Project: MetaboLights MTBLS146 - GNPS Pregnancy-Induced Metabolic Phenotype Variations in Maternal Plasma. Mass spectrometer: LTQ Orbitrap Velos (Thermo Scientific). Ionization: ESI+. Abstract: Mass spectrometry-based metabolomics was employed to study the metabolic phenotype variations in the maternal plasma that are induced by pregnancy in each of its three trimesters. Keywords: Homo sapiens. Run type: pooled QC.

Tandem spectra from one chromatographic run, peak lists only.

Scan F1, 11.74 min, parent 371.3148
Minor, below 8%: 311.0154 339.1845 355.1063 | Moderate, 8-33%: 111.0710 | Major, above 33% of base peak: 259.2148 129.0483 147.0504 241.1780

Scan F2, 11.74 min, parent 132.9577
Minor, below 8%: 91.1259 115.0771 | Moderate, 8-33%: 105.0830 87.1149 | Major, above 33% of base peak: 88.9381 101.0039

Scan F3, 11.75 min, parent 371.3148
Minor, below 8%: 311.0775 339.1814 | Moderate, 8-33%: 111.1290 | Major, above 33% of base peak: 259.2477 129.1105 147.1191 241.2243

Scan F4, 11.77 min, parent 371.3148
Minor, below 8%: 311.0298 355.1349 339.2796 | Moderate, 8-33%: 111.0992 | Major, above 33% of base peak: 259.2552 129.0865 147.0635 241.1835

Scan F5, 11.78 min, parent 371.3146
Minor, below 8%: 311.0154 268.2986 339.2007 355.1226 | Moderate, 8-33%: 111.0974 | Major, above 33% of base peak: 259.2024 129.0452 147.0474 241.1601

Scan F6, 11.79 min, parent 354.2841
Moderate, 8-33%: 337.3175 | Major, above 33% of base peak: 103.1102 175.1099

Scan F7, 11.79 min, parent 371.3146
Minor, below 8%: 311.0888 355.1389 339.3329 | Moderate, 8-33%: 111.1373 | Major, above 33% of base peak: 259.2760 129.1015 147.0973 241.2057

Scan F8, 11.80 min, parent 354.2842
Moderate, 8-33%: 337.3252 | Major, above 33% of base peak: 103.1262 175.1389

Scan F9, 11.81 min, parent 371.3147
Minor, below 8%: 311.1131 339.2906 355.1609 | Moderate, 8-33%: 111.1391 | Major, above 33% of base peak: 259.2776 129.1136 147.1205 241.2362

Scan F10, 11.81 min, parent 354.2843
Moderate, 8-33%: 337.2485 | Major, above 33% of base peak: 103.1232 175.1341

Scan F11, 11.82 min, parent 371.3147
Minor, below 8%: 268.3184 311.0538 339.2036 355.1170 | Moderate, 8-33%: 111.1051 | Major, above 33% of base peak: 259.2297 129.0768 147.0677 241.1985

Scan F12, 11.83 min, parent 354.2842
Moderate, 8-33%: 337.1911 | Major, above 33% of base peak: 103.0938 175.0933

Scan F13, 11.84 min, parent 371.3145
Minor, below 8%: 311.1314 339.2318 | Moderate, 8-33%: 111.1295 | Major, above 33% of base peak: 259.2598 129.0951 147.0746 241.2083

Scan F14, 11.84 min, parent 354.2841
Moderate, 8-33%: 337.3441 | Major, above 33% of base peak: 103.1188 175.1147

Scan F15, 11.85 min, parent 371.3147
Minor, below 8%: 268.3143 311.0358 | Moderate, 8-33%: 111.0911 | Major, above 33% of base peak: 259.2502 129.0633 147.0753 241.1792

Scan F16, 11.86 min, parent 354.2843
Moderate, 8-33%: 337.3358 | Major, above 33% of base peak: 103.1309 175.1078

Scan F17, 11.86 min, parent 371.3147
Minor, below 8%: 311.1060 | Moderate, 8-33%: 111.1378 | Major, above 33% of base peak: 259.2636 129.1002 147.0801 241.2141

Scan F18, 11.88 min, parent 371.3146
Minor, below 8%: 311.1157 355.1817 | Moderate, 8-33%: 111.1117 | Major, above 33% of base peak: 259.2711 129.0995 147.1181 241.2251

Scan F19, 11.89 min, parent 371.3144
Minor, below 8%: 311.0645 355.1608 | Moderate, 8-33%: 111.0950 | Major, above 33% of base peak: 259.2299 129.1017 147.0725 241.1855

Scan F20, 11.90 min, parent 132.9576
Minor, below 8%: 87.0914 115.1560 88.0026 89.9928 | Moderate, 8-33%: 105.0625 | Major, above 33% of base peak: 88.9999 101.0065

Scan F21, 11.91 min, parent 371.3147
Minor, below 8%: 311.0244 355.1604 | Moderate, 8-33%: 241.1756 111.0688 | Major, above 33% of base peak: 259.2181 129.0410 147.0376

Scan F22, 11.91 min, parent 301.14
Minor, below 8%: 269.2548 272.2405 | Moderate, 8-33%: 283.2404 255.2008 271.2458 257.2065 171.0104 256.2416 273.2719 | Major, above 33% of base peak: 245.0797

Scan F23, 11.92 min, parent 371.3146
Minor, below 8%: 311.0156 355.1293 339.1333 | Moderate, 8-33%: 111.0997 | Major, above 33% of base peak: 259.2018 129.0744 147.0493 241.1833

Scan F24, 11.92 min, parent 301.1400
Minor, below 8%: 258.2258 282.3167 269.2042 243.2667 | Moderate, 8-33%: 283.2677 257.1812 255.2374 171.1081 271.2464 | Major, above 33% of base peak: 245.0928

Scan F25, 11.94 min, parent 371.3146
Minor, below 8%: 311.0712 355.1990 | Moderate, 8-33%: 111.0934 | Major, above 33% of base peak: 259.2432 129.1008 147.0749 241.1810

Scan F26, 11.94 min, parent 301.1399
Minor, below 8%: 256.2809 243.2054 271.2935 273.1875 240.2927 | Moderate, 8-33%: 283.3181 257.1735 255.2056 171.0554 | Major, above 33% of base peak: 245.0479

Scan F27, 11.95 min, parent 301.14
Minor, below 8%: 171.0676 258.2640 243.2514 | Moderate, 8-33%: 283.2770 257.2281 255.1691 256.3242 271.2720 269.2456 | Major, above 33% of base peak: 245.1200

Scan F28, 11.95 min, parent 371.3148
Minor, below 8%: 311.1000 339.1518 355.2310 | Moderate, 8-33%: 111.0999 | Major, above 33% of base peak: 259.2223 129.0788 147.0465 241.1688

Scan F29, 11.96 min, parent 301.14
Minor, below 8%: 241.1989 | Moderate, 8-33%: 257.3217 256.2388 255.2710 258.2279 171.0442 273.3086 269.2899 | Major, above 33% of base peak: 245.0997 283.3032

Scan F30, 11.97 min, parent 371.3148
Minor, below 8%: 311.0941 339.1972 355.1334 | Moderate, 8-33%: 111.0941 | Major, above 33% of base peak: 259.2227 129.0894 147.1144 241.1922
